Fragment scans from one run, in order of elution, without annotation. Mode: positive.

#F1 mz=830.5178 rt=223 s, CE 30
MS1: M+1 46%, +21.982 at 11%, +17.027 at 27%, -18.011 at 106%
[184.0732,100]

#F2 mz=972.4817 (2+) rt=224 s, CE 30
[638.3082,26],[637.3053,100],[582.2468,13],[581.2430,64],[525.1813,10]

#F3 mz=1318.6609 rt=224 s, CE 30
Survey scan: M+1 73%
[950.2868,12],[682.3651,15],[638.3197,21],[637.3024,90],[582.2325,12]
[581.2432,100],[525.1796,19],[254.0974,11],[184.0742,24],[149.0963,11]

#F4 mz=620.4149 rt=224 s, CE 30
[184.0732,100]

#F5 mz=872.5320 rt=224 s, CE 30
[185.0763,5],[184.0733,100]

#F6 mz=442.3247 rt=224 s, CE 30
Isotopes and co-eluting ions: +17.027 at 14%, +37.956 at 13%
[388.7735,25],[382.3026,100],[317.8311,30],[266.2572,47],[184.0737,34]
[179.0515,28],[160.0684,62],[159.0655,95],[149.1326,29],[124.1203,30]
[121.1014,29],[117.0126,30],[109.1016,55],[97.1006,30],[95.0852,53]
[81.0699,43],[69.0696,52]

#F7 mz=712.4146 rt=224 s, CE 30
[184.0732,100]

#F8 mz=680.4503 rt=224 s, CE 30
[638.3112,9],[637.3049,51],[582.2458,14],[581.2426,100],[525.1804,27]
[393.0860,8],[337.0240,5],[184.0732,21]

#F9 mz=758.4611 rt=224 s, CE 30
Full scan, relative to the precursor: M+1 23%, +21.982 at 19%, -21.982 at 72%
[758.4698,4],[184.0732,100]

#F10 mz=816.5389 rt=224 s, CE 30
[185.0763,4],[184.0732,100]

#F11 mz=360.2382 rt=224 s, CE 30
[316.7497,94],[189.1864,88],[101.0593,98],[87.9046,100]

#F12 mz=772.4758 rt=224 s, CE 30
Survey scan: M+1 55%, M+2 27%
[772.4724,5],[184.0731,100]

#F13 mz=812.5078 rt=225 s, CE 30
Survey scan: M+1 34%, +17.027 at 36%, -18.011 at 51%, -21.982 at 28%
[184.0732,100]

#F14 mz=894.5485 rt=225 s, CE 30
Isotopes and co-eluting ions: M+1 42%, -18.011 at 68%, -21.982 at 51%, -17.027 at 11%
[185.0764,5],[184.0732,100]

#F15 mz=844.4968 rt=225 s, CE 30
[184.0732,100]

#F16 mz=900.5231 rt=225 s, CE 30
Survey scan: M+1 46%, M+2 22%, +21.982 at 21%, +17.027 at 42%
[184.0732,100]

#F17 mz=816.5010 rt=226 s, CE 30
[185.0763,4],[184.0732,100]

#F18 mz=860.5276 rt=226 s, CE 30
[185.0766,5],[184.0732,100]

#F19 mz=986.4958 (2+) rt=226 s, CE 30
[1651.2109,4],[1536.6521,4],[682.3640,5],[639.3121,6],[638.3082,34]
[637.3050,100],[582.2446,17],[581.2425,66],[525.1804,10],[353.3076,6]
[184.0735,21]

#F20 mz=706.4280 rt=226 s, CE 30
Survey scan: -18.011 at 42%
[216.1233,5],[202.1077,8],[184.0731,100],[123.1168,7]

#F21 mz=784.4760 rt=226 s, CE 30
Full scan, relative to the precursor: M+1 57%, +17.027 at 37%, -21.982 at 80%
[784.4831,4],[184.0732,100],[86.0965,5]

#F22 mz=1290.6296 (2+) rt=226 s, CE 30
[638.3082,9],[637.3050,100],[582.2465,5],[581.2427,54],[525.1806,7]

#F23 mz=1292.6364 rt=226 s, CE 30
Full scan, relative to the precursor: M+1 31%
[659.2900,14],[639.3110,48],[638.3080,100],[637.3046,84],[583.2503,36]
[582.2457,98],[581.2421,88],[526.1843,16],[525.1805,20],[393.0872,5]
[337.0233,6]

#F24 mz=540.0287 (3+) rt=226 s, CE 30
[869.5549,7],[868.5534,12],[586.3760,7],[585.3725,20],[540.0292,100]
[506.9961,16],[506.6691,17],[485.2847,12],[476.8180,8],[476.3163,20]
[439.9659,9],[439.6308,9],[426.7735,5],[426.2719,9],[385.2687,5]
[376.2686,5],[375.7673,12],[335.2287,17],[334.7277,38],[327.2021,10]
[325.7227,7],[285.1819,9],[284.6832,18],[284.1861,10],[202.1070,16]
[184.1694,13],[177.1123,5],[166.1589,5]

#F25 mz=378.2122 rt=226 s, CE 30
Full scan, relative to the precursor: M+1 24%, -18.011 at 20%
[184.0736,100],[160.0323,33],[131.0699,38],[99.0440,87],[97.0651,61]
[73.0643,41],[51.0341,32]

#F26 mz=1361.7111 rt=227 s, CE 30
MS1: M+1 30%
[1077.8549,27],[800.1388,29],[725.9788,34],[725.4698,33],[724.9700,74]
[319.2453,26],[305.7945,26],[184.0728,100]

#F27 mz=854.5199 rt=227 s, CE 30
[185.0767,5],[184.0731,100]

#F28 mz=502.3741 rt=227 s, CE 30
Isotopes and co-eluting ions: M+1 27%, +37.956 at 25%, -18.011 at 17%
[502.3787,100],[381.2958,60],[121.0646,57],[88.1120,67],[59.0602,66]

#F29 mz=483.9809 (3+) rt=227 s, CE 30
[699.4092,33],[586.3787,12],[585.3730,37],[576.8731,20],[576.3685,20]
[528.3313,12],[526.8322,13],[483.9802,81],[450.2835,24],[412.9409,11]
[412.6051,34],[412.2722,41],[392.2479,19],[391.7419,49],[367.2557,12]
[335.2289,35],[334.7280,75],[285.1848,32],[284.6834,67],[284.1851,33]
[283.1759,14],[264.6696,11],[234.1804,10],[217.1256,12],[216.1223,100]
[202.1072,70],[184.1697,27],[184.1344,16]

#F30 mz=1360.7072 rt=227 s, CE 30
[724.9635,41],[364.3275,24],[184.0733,100]

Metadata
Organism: Caenorhabditis elegans
Instrument: Thermo Orbitrap ID-X Tribrid
Method: positive mode lipidomics, C18
Time: day 1 adult
Genotype: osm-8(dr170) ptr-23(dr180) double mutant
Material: whole worms (day 1 adults)
Medium: NGM plates with OP50, 51 mM NaCl
Sample: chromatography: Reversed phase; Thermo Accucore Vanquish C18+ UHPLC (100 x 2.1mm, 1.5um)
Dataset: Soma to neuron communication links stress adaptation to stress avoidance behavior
